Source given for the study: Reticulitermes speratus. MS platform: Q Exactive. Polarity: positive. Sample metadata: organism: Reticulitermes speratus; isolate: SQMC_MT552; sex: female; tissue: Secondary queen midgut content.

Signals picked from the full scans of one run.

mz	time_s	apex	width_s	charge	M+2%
404.888	251	2.3e4	72	-	-
512.331	253	2.8e4	40	-	-
235.190	253	2.7e4	12	-	-
480.234	254	3.5e4	15	-	-
515.810	254	2.1e4	72	-	-
268.227	258	3.8e4	7	-	-
304.271	258	2.4e4	51	-	-
347.902	262	2.4e4	29	-	-
404.816	266	5.9e4	66	-	-
347.946	266	3.5e4	14	-	-
304.310	266	2.8e4	19	-	-
435.920	266	2.7e4	47	-	-
334.912	266	2.2e4	125	-	-
425.149	268	3.9e4	7	-	-
368.885	268	2.2e4	44	-	-
432.251	270	7.5e4	7	-	-
409.175	270	3.3e4	7	-	-
371.316	270	2.3e4	197	-	-
230.248	272	4.0e4	11	-	-
653.415	272	2.4e4	96	-	-
304.266	274	6.3e4	52	-	-
343.295	274	5.2e4	11	-	-
273.917	274	2.2e4	177	-	-
828.516	274	2.1e4	76	-	-
499.205	276	2.5e4	237	-	-
251.939	277	2.4e4	21	-	-
286.892	279	2.1e4	163	-	-
341.904	281	3.0e4	27	-	-
236.977	283	3.4e4	149	-	-
458.873	283	2.7e4	79	-	-
407.891	283	2.5e4	65	-	-
374.829	283	2.3e4	83	-	-
332.959	285	1.2e5	339	-	-
375.863	285	6.6e4	13	-	-
332.911	285	3.7e4	11	-	-
433.878	285	3.5e4	15	-	-
377.863	285	3.0e4	166	-	-
285.893	285	2.2e4	37	-	-
304.176	287	2.2e4	141	-	-
437.374	289	5.8e4	31	-	-
436.342	289	3.6e4	28	-	-
379.750	290	3.3e4	9	-	-
438.377	290	2.9e4	22	-	-
594.161	292	2.9e4	7	-	-
386.254	294	3.5e4	24	-	-
761.221	298	3.4e4	33	-	-
794.324	300	2.2e4	39	-	-
304.234	303	3.6e4	17	-	-
346.984	303	2.3e4	32	-	-
341.924	305	2.2e4	72	-	-
332.279	309	7.1e4	30	1	-
436.342	309	3.1e4	11	-	-
279.024	311	3.0e4	44	-	-
555.354	313	3.4e4	19	-	-
333.974	313	2.3e4	89	-	-
316.285	313	2.2e4	12	-	-
386.209	313	2.2e4	8	-	-
527.859	313	2.2e4	10	-	-
225.132	321	2.5e4	63	-	-
273.095	323	3.8e4	93	-	-
250.956	324	5.1e4	322	-	-
362.205	324	4.0e4	31	-	-
343.190	327	3.8e4	29	-	-
287.200	329	2.8e4	10	-	-
383.183	329	2.5e4	35	-	-
378.228	329	2.4e4	29	-	-
272.258	333	2.7e4	11	-	-
271.115	335	2.5e4	42	-	-
474.805	335	2.2e4	83	-	-
834.240	336	2.7e4	187	-	-
480.234	338	3.8e4	15	-	-
294.243	338	3.2e4	18	-	-
379.751	338	2.9e4	15	-	-
278.248	340	6.1e4	11	-	-
290.970	342	2.3e4	206	-	-
527.859	344	2.1e4	40	-	-
339.131	347	2.5e4	135	-	-
354.879	351	2.9e4	112	-	-
249.944	353	4.5e4	235	-	-
334.911	353	2.4e4	80	-	-
452.322	355	3.6e4	11	-	-
249.185	355	3.5e4	14	-	-
272.258	357	3.7e4	12	-	-
447.231	357	2.3e4	51	-	-
278.248	361	4.6e4	10	-	-
385.991	361	2.2e4	52	-	-
318.153	363	2.2e4	71	-	-
555.354	365	2.3e4	28	-	-
289.954	367	2.8e4	142	-	-
295.227	367	2.6e4	25	-	-
512.331	368	2.8e4	120	-	-
327.953	368	2.3e4	135	-	-
474.805	368	2.3e4	23	-	-
279.232	368	2.2e4	15	-	-
513.843	370	2.3e4	54	-	-
309.948	372	2.6e4	103	-	-
294.243	374	5.2e4	8	-	-
401.764	376	2.8e4	33	-	-
320.207	384	2.4e4	32	-	-
274.274	391	3.6e4	15	-	-
284.222	393	4.0e4	8	-	-
676.298	393	2.3e4	100	-	-
423.919	393	2.1e4	18	-	-
226.012	395	2.8e4	48	-	-
278.248	395	2.8e4	8	-	-
240.930	395	2.1e4	60	-	-
542.207	397	8.1e4	10	-	-
280.263	397	4.3e4	10	-	-
834.239	397	2.6e4	40	-	-
343.174	399	2.6e4	31	-	-
326.920	401	4.0e4	29	-	-
435.920	401	2.5e4	36	-	-
332.037	401	2.3e4	145	-	-
294.243	403	2.5e4	12	-	-
263.959	411	2.6e4	15	-	-
404.888	411	2.5e4	82	-	-
313.143	414	2.4e4	13	-	-
274.274	416	5.9e4	11	-	-
272.997	416	3.7e4	26	-	-
304.266	418	4.3e4	84	-	-
439.892	418	3.1e4	75	-	-
403.232	418	2.3e4	20	-	-
269.247	420	2.7e4	15	-	-
279.232	420	2.7e4	32	-	-
301.216	422	5.5e4	9	-	-
304.263	422	2.8e4	32	-	-
336.008	424	7.5e4	844	-	-
436.342	424	4.8e4	5	-	-
480.234	424	3.4e4	7	-	-
281.247	424	2.5e4	26	-	-
296.971	425	2.1e4	30	-	-
311.013	427	4.8e4	196	-	-
533.341	429	6.5e4	11	-	-
267.172	431	3.9e4	10	-	-
324.217	433	6.7e4	11	-	-
280.263	433	2.2e4	13	-	-
223.097	435	5.1e4	15	-	-
265.008	435	3.6e4	242	-	-
458.874	435	2.2e4	63	-	-
314.850	435	2.1e4	84	-	-
260.194	437	4.6e4	11	-	-
276.217	437	4.4e4	21	-	-
296.258	437	4.0e4	17	1	-
239.128	437	2.7e4	30	-	-
476.307	437	2.4e4	43	-	-
349.947	437	2.3e4	69	-	-
286.892	437	2.2e4	76	-	-
343.174	437	2.1e4	23	-	-
324.253	441	2.5e4	8	-	-
303.884	443	2.5e4	36	-	-
307.227	443	2.3e4	8	-	-
227.016	445	3.9e4	204	-	-
277.939	445	2.7e4	299	-	-
374.865	447	3.0e4	25	-	-
274.939	451	5.0e4	626	-	-
317.115	452	1.2e5	10	-	-
224.956	452	7.9e4	605	-	-
533.843	454	3.7e4	48	-	-
315.141	454	3.0e4	16	-	-
303.217	454	2.2e4	33	-	-
242.284	456	2.3e4	17	-	-
336.955	456	2.2e4	58	-	-
304.265	458	3.7e4	14	-	-
676.298	458	2.6e4	69	-	-
296.258	462	7.4e4	27	-	-
372.310	462	2.5e4	8	-	-
304.306	462	2.3e4	84	-	-
280.263	464	8.6e4	12	-	-
273.185	466	4.8e4	15	-	-
236.164	466	3.7e4	10	-	-
325.921	470	3.6e4	64	-	-
437.374	472	7.0e4	7	-	-
359.890	472	3.9e4	117	-	-
407.891	472	2.7e4	138	-	-
286.927	474	3.7e4	56	-	-
436.342	476	3.6e4	15	-	-
503.262	478	2.4e4	21	-	-
292.028	478	2.2e4	19	-	-
304.188	481	2.3e4	17	-	-
300.920	481	2.2e4	28	-	-
333.974	483	3.0e4	103	-	-
327.953	483	2.1e4	43	-	-
291.991	485	4.8e4	23	-	-
275.237	489	3.0e4	7	-	-
401.764	489	2.8e4	37	-	-
499.205	489	2.3e4	60	-	-
485.835	489	2.3e4	55	-	-
473.327	491	3.2e4	7	-	-
451.314	495	4.3e4	8	2	-
884.594	496	3.1e4	7	-	-
359.947	496	2.3e4	107	-	-
404.888	496	2.2e4	82	-	-
840.569	498	6.6e4	9	1	-
429.301	498	3.7e4	7	-	-
304.266	500	4.3e4	68	-	-
272.938	500	2.7e4	50	-	-
267.009	500	2.6e4	55	-	-
446.291	502	4.2e4	46	-	-
295.227	502	3.3e4	48	-	-
687.202	504	2.3e4	46	-	-
